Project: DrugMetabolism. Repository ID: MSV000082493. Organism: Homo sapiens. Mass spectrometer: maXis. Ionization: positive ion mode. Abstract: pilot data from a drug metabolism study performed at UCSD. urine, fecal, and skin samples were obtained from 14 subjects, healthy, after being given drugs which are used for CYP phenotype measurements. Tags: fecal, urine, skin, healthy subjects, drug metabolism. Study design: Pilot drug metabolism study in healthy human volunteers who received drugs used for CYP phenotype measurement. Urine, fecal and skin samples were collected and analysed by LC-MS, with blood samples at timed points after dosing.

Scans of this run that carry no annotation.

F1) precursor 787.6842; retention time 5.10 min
> 20 %: 184.0717 | ≤ 20 %: 612.7772, 433.0659, 429.1329, 186.0782, 161.0748

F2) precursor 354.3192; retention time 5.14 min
> 20 %: 338.3397, 331.3029, 131.0892 | ≤ 20 %: 352.1808, 347.8660, 341.8247, 339.3421, 337.3019, 332.3042, 331.9107, 314.3006, 313.2981, 310.3111, 295.2729, 293.2512, 258.8634, 237.1564, 223.1622, 219.1639, 155.1025, 153.1605, 147.0802, 117.0726, 113.0767, 101.0411, 99.0650, 89.0429, 81.0724, 79.0200, 77.0042

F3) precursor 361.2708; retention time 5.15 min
> 20 %: 361.2706 | ≤ 20 %: 242.8689, 191.1675, 189.0869

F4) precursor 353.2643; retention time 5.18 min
> 20 %: 353.2660, 331.3005 | ≤ 20 %: 351.2138, 351.1215, 349.3022, 335.3102, 332.3034, 329.2600, 327.2370, 315.2920, 314.2961, 313.2944, 313.0527, 311.2734, 311.0792, 295.2754, 239.1267, 232.0679, 230.1398, 217.2124, 205.0067, 149.0980, 131.0851, 127.0906, 125.1312, 118.0687, 113.0743, 111.1131, 111.0581, 108.0900, 101.0406, 95.0160, 85.0463, 75.0268

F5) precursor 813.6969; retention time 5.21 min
> 20 %: 184.0715 | ≤ 20 %: 185.0770

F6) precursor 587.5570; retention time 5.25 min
> 20 %: 585.4462, 585.4084, 585.3543, 576.7234, 573.4756, 569.4077, 563.0895, 560.7315, 554.2714, 553.3555, 545.1895, 544.2977, 540.9549, 529.3434, 503.2750, 489.0028, 483.2233, 473.2625, 462.3253, 452.3064, 449.3758, 447.4014, 435.8051, 396.2256, 393.0224, 387.2923, 378.1653, 341.2052, 322.9530, 299.1319, 269.8682, 196.1655, 81.0691

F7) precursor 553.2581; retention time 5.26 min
> 20 %: 553.2589, 550.6276 | ≤ 20 %: 551.6238, 551.3621, 551.0651, 539.4320, 533.3652, 532.0459, 531.9637, 510.0537, 506.3445, 495.3619, 473.3433, 455.1421, 420.9186, 418.9591, 407.8912, 389.3389, 388.7752, 376.2828, 358.3463, 354.2693, 347.0908, 343.2264, 299.2283, 291.9146, 283.2601, 282.2153, 255.1809, 221.1525, 217.1939, 212.8355, 193.1153, 138.0533, 80.9480

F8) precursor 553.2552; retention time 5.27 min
> 20 %: 553.2535 | ≤ 20 %: 551.6332, 551.4333, 551.3354, 551.2860, 550.6357, 550.3403, 548.9059, 517.2942, 515.3847, 514.9579, 511.3200, 504.3017, 491.8640, 468.8816, 455.3223, 451.2732, 424.3238, 419.1780, 401.2918, 399.4895, 364.3148, 361.2259, 301.8923, 297.1627, 279.1170, 243.9991, 241.1829, 233.0344, 223.0965, 173.0061, 121.0918, 116.9649

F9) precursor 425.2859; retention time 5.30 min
> 20 %: 425.2867 | ≤ 20 %: 423.3606, 423.2564, 422.8557, 420.1886, 409.3250, 405.3470, 387.3282, 384.7516, 383.3268, 379.1370, 369.2603, 361.1970, 358.3680, 317.2541, 313.0439, 284.8183, 260.0801, 259.1697, 242.2896, 215.1415, 184.9492, 159.1140, 148.9880, 109.0972

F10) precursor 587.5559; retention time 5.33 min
> 20 %: 586.0427, 586.0076, 585.4905, 585.3367, 584.5532, 557.2376, 553.4473, 553.3161, 549.4606, 549.1489, 547.3154, 547.2884, 546.9778, 544.2602, 525.6370, 496.2675, 488.7489, 421.3047, 401.8216, 400.7250, 360.1433, 347.8640, 305.2377, 300.1339, 299.1063, 292.1864, 257.1512, 253.1350, 233.1896, 208.0901, 155.0327, 123.0419

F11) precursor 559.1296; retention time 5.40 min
> 20 %: 559.1299 | ≤ 20 %: 557.4009, 545.4292, 542.8488, 541.3544, 537.3069, 525.2546, 484.4104, 443.9357, 419.3840, 401.1287, 389.9801, 373.1057, 371.1009, 359.1912, 357.0701, 356.0692, 343.1187, 343.0090, 328.9930, 309.2089, 305.2344, 301.2075, 301.0600, 300.0569, 287.0005, 281.1639, 259.1190, 242.1800, 242.0160, 223.0663, 211.0886, 201.1433, 198.9578, 175.1465, 171.1395

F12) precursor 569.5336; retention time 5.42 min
> 20 %: 569.5328 | ≤ 20 %: 567.5366, 566.5696, 553.5304, 552.5224, 552.4385, 551.5233, 550.7778, 550.4039, 549.3454, 536.3521, 535.3355, 532.4871, 531.4433, 527.3138, 526.3099, 525.3086, 523.1672, 522.3175, 520.2994, 455.2283, 453.2296, 445.1794, 385.1693, 354.2623, 331.3098, 328.3273, 317.2515, 312.7605, 312.3138, 300.3131, 299.2396, 281.9617, 226.9458, 202.1267, 81.0690

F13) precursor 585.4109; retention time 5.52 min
> 20 %: 585.4186, 463.3432, 401.2347, 371.2291, 361.2311, 341.2998, 301.1727, 299.1346, 279.0240, 272.1385, 263.1596, 241.2460, 215.0175 | ≤ 20 %: 583.3107, 572.2927, 568.2291, 557.1456, 549.4520, 547.3995, 513.4158, 501.1622, 485.4095, 464.2409, 402.1429, 349.1063, 333.8658, 305.1709, 287.1691, 285.2870, 243.0816, 197.1033

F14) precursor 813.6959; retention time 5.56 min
> 20 %: 184.0714 | ≤ 20 %: 185.0750

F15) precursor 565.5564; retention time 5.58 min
> 20 %: 563.4242, 339.2483, 311.3131, 310.3102, 299.3014, 282.2753 | ≤ 20 %: 563.4943, 563.3041, 549.4608, 527.3608, 473.3478, 445.3712, 410.1696, 384.3029, 382.3027, 371.8036, 357.2766, 341.2353, 340.2500, 313.1770, 309.3274, 301.3035, 298.8411, 284.9101, 283.2816, 281.2986, 275.2686, 266.9866, 246.8401, 227.2851, 214.0155, 201.0014, 186.1371, 176.0681, 163.1481, 80.9501

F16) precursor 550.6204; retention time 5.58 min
> 20 %: 548.5195, 547.4063, 547.2819, 531.3900, 531.2816, 517.5797, 509.3521, 493.1740, 483.2721, 476.7561, 455.2196, 415.1122, 381.3107, 375.3247, 355.3003, 343.9825, 341.1324, 305.1703, 300.8103, 298.8807, 286.3149, 249.0683, 246.9501, 198.9923, 80.9489

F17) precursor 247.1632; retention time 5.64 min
> 20 %: 247.1649, 124.0850 | ≤ 20 %: 232.8528, 206.1289, 179.1845, 165.1108, 148.0863, 125.0878, 124.0424, 107.9665, 80.9497

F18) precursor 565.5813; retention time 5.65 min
> 20 %: 327.3375, 310.3089, 309.3227, 299.3036, 283.2780, 282.2762 | ≤ 20 %: 563.4250, 557.3297, 530.4037, 524.9139, 511.3510, 511.2579, 497.4394, 495.4609, 389.3055, 385.2396, 379.7635, 377.2845, 372.8654, 371.2283, 341.1915, 329.3447, 328.3423, 309.1980, 307.1985, 302.3103, 300.3095, 299.2492, 287.1582, 284.2793, 281.2898, 247.2450, 195.1348, 162.9040, 157.9706, 139.1100

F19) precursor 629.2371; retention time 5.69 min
> 20 %: 629.2290, 343.1068, 332.1091, 331.1006 | ≤ 20 %: 627.4782, 626.3344, 626.2045, 588.2615, 575.5080, 573.5151, 555.2967, 537.3400, 490.7145, 486.7326, 455.7425, 381.2921, 378.8495, 371.0924, 366.9304, 359.0311, 356.0677, 355.0742, 353.0085, 351.2111, 341.2297, 317.0816, 299.1287, 297.0759, 286.0122, 243.1336, 223.0686, 215.8847, 164.9833, 101.0964, 96.9180, 85.0659

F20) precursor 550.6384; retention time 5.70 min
> 20 %: 548.4435, 547.4799, 547.4281, 533.4434, 524.1815, 517.3511, 507.7910, 491.4351, 489.3006, 467.2503, 431.3834, 419.3152, 415.0522, 405.3678, 381.2889, 355.2913, 354.1974, 296.2502, 279.2336, 278.2855, 259.1274, 231.1147, 203.1379, 134.0699, 131.0760, 113.0657, 107.9673

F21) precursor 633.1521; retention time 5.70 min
> 20 %: 633.1496 | ≤ 20 %: 631.2486, 541.2684, 488.3383, 433.2437, 431.0836, 421.4232, 421.1958, 374.0803, 373.0942, 372.0925, 361.0168, 358.2087, 358.0667, 357.0628, 356.0696, 345.7748, 343.0252, 340.0699, 335.1389, 333.1090, 332.1037, 331.0972, 299.0568, 296.1994, 283.0468, 277.2095, 267.9965, 227.0173, 225.0592, 224.0610, 223.0639, 191.0424, 179.0328, 162.9074, 75.0427

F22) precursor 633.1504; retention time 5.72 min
> 20 %: 633.1494 | ≤ 20 %: 631.4555, 631.4100, 631.2584, 630.2376, 576.9744, 448.1238, 447.1178, 430.0945, 375.0929, 373.0976, 372.0940, 371.1010, 361.0206, 357.0644, 356.0720, 355.0687, 343.0141, 340.1475, 335.2165, 300.0667, 299.0742, 297.0859, 286.0074, 281.0490, 266.9984, 248.8679, 241.0829, 226.0665, 225.0632, 223.0594, 187.9606, 167.0557, 151.0468, 147.0640, 140.0624

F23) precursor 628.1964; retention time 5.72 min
> 20 %: 445.1181, 373.0985, 372.1031, 371.1006, 357.0670, 355.0694, 299.0609, 285.0081, 267.0002, 223.0622, 207.0294 | ≤ 20 %: 572.1412, 450.1419, 430.0934, 429.0965, 392.3004, 391.3185, 363.1673, 359.0329, 356.0708, 343.0839, 331.1072, 315.0896, 307.8430, 300.0436, 297.0858, 281.0490, 267.9947, 265.2848, 227.0320, 225.0449, 224.0608, 215.0279, 149.0421, 147.0619, 138.0126

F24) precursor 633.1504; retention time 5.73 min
> 20 %: 633.1529 | ≤ 20 %: 631.4930, 631.4376, 631.2643, 630.2538, 611.4540, 545.8406, 476.1666, 474.8310, 469.2123, 461.3787, 445.1260, 433.0746, 374.0981, 373.0966, 373.0606, 372.0971, 371.0950, 357.3723, 357.0616, 343.0994, 341.0086, 332.1033, 331.1057, 317.1096, 301.0521, 299.0696, 292.1005, 287.0008, 282.0476, 268.9977, 267.2752, 250.1095, 230.1304, 225.0598, 187.1228

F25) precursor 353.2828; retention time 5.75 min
> 20 %: 353.2825, 313.2868 | ≤ 20 %: 349.3072, 332.3388, 331.2967, 312.1651, 268.1700, 249.2258, 238.1220, 230.1383, 209.1885, 177.1285, 177.0839, 168.0318, 129.0759, 125.1290, 97.0642, 95.0170

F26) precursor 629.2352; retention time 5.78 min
> 20 %: 629.2325, 343.1018, 332.1041, 331.1009 | ≤ 20 %: 627.4997, 627.2570, 363.2604, 344.1019, 333.1040, 330.7888, 293.1203, 255.0894

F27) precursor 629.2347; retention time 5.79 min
> 20 %: 629.2368, 343.1001, 331.1017 | ≤ 20 %: 344.1070, 332.0993, 314.8037, 242.8454

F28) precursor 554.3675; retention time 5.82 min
> 20 %: 552.6413, 551.6338 | ≤ 20 %: 552.5270, 551.4561, 551.3601, 551.0384, 550.6212, 543.3762, 534.4570, 520.3879, 518.4601, 503.4339, 497.4195, 494.3297, 493.4436, 479.4421, 395.2312, 387.1806, 386.9840, 350.8029, 341.1682, 317.9323, 310.2840, 283.1701, 282.8186, 263.1189, 253.2528, 250.8768, 243.8473, 241.0644, 190.9006, 184.9875, 178.9821, 157.0990, 85.1044, 80.9511

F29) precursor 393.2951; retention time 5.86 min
> 20 %: 393.2983 | ≤ 20 %: 378.2345, 376.7663, 348.8521, 340.3521, 333.1235, 305.9247, 281.1687, 264.2474, 226.9473, 217.0366, 187.1445, 184.8892, 184.0708, 167.0307, 158.9697, 149.0224, 107.9674, 80.9477

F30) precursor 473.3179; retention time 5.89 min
> 20 %: 473.3148, 418.2574, 417.2527, 362.1900, 361.1915, 305.1268, 249.0718 | ≤ 20 %: 471.3538, 422.0814, 419.2148, 414.2634, 400.0648, 396.2561, 367.8012, 364.1616, 362.1540, 359.8992, 330.1535, 325.0693, 306.1331, 304.8181, 274.1027, 225.0997, 224.9446, 218.9151, 190.8984, 178.9969, 173.0335, 141.8753, 124.0851, 90.9755, 80.9480

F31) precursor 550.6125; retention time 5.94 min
> 20 %: 548.4241, 547.4282, 547.3415, 533.3321, 507.2448, 501.7960, 483.2640, 465.2495, 441.7452, 419.6975, 359.2556, 353.1162, 352.2987, 345.9799, 341.0798, 337.8589, 298.3439, 295.2302, 279.2233, 240.0713, 220.8465, 190.8977, 161.0143, 158.9574, 146.9099

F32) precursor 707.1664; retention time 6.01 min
> 20 %: 707.1665, 384.7716, 80.9462 | ≤ 20 %: 703.2893, 691.4277, 675.2612, 670.2319, 649.5576, 647.5885, 641.4827, 619.4654, 591.4894, 578.9987, 493.2349, 482.7959, 467.7160, 458.9042, 448.7182, 420.8074, 404.7413, 362.7984, 360.3154, 358.0602, 356.0594, 349.7473, 342.0335, 288.7310, 286.1818, 281.0515, 273.2167, 271.9768, 256.8277, 217.0751, 124.0835, 123.0803, 82.9442

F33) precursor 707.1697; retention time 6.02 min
> 20 %: 707.1726 | ≤ 20 %: 705.4982, 674.3774, 666.2473, 645.4699, 588.5638, 552.8215, 548.7567, 495.2734, 447.1263, 446.1115, 445.0995, 431.0793, 431.0490, 430.0868, 375.0839, 373.0958, 371.0977, 360.0240, 358.0416, 357.0649, 356.0626, 355.0718, 346.7878, 345.9829, 341.0248, 339.1689, 335.9776, 315.0915, 297.0831, 295.1111, 285.0106, 247.1748, 232.0714, 225.0705, 223.0595

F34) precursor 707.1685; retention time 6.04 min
> 20 %: 707.1692 | ≤ 20 %: 705.4938, 651.2167, 623.4561, 620.7014, 571.4294, 541.8036, 508.7990, 507.2156, 485.8509, 469.2128, 448.1191, 446.1300, 445.1206, 431.0969, 430.0888, 429.0805, 378.0025, 374.0890, 371.0934, 361.0228, 357.0684, 356.0657, 336.9211, 321.9721, 312.9378, 296.7143, 286.0167, 281.0589, 268.9926, 227.0527, 225.0621, 225.0364, 223.0626, 167.0532, 108.0590

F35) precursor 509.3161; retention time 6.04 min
> 20 %: 509.3177 | ≤ 20 %: 507.8122, 507.3352, 507.1948, 485.3087, 483.7878, 475.4411, 471.4171, 460.0301, 457.3963, 434.7061, 418.3698, 416.7240, 404.8387, 341.2983, 281.2877, 278.2449, 278.1494, 238.9599, 223.8873, 218.9212, 216.9233, 199.1614, 162.0135, 80.9457

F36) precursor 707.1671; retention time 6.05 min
> 20 %: 707.1668 | ≤ 20 %: 705.5283, 703.5043, 679.2311, 675.4346, 673.1998, 648.3397, 611.6382, 591.4666, 585.3981, 543.4406, 447.1178, 446.1228, 439.1913, 432.0706, 431.0881, 429.0941, 413.0650, 394.7243, 373.0952, 371.1042, 359.0193, 358.1237, 357.0676, 355.0749, 345.9868, 299.0630, 283.0497, 226.0613, 223.0638, 207.0312, 190.9000, 173.1264, 170.0591, 119.0863, 80.9485

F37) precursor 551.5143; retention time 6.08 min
> 20 %: 551.5109, 549.4523, 549.3926, 549.3004, 548.0443, 536.5397, 522.3398, 512.7570, 501.4604, 500.4708, 495.4178, 495.2892, 471.2447, 435.6628, 411.2913, 406.9966, 387.2135, 381.9776, 363.2180, 355.0413, 335.9127, 301.0530, 300.3506, 299.3065, 296.2560, 282.2881, 280.2829, 278.2352, 268.1643, 261.1100, 249.2269, 196.8622, 195.0695, 156.9850, 104.9370, 80.9484

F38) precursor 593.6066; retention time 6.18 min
> 20 %: 593.6031, 327.3330, 311.3067, 310.3094 | ≤ 20 %: 591.4998, 591.4115, 591.3654, 591.2302, 590.5383, 576.4194, 560.4600, 557.4203, 556.9935, 548.3683, 547.3505, 545.3460, 539.4891, 533.4958, 532.3612, 460.7112, 418.8975, 395.8153, 348.2208, 339.2558, 312.7787, 299.8470, 295.9314, 273.0403, 266.8585, 242.9684, 223.0914, 200.8606, 132.9828, 121.1030, 96.9148, 80.9438

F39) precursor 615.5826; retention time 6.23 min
> 20 %: 615.5863, 613.4799 | ≤ 20 %: 613.0479, 612.9330, 612.4123, 582.7053, 558.0223, 553.0397, 521.0201, 508.1486, 493.4002, 493.3434, 491.4120, 453.1677, 449.1948, 448.7314, 441.3024, 435.0025, 431.0798, 424.8225, 421.0827, 383.7505, 379.2145, 368.9929, 365.1457, 361.9458, 284.2639, 281.1015, 280.8017, 277.9195, 276.8687, 275.8773, 270.0089, 244.8414, 203.0824, 82.9427

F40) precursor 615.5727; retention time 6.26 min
> 20 %: 615.5794 | ≤ 20 %: 613.4477, 612.4216, 582.2526, 560.5219, 559.5046, 548.8260, 535.9532, 522.3393, 517.9537, 499.3650, 497.3753, 465.7874, 453.2998, 453.0256, 443.2384, 442.1172, 406.0227, 398.2064, 381.3015, 355.6942, 352.7939, 324.8052, 299.0053, 284.9117, 281.2395, 277.0589, 264.2754, 262.9502, 206.8864, 205.0753, 175.0319, 167.9224, 158.9625, 128.9531, 82.9404
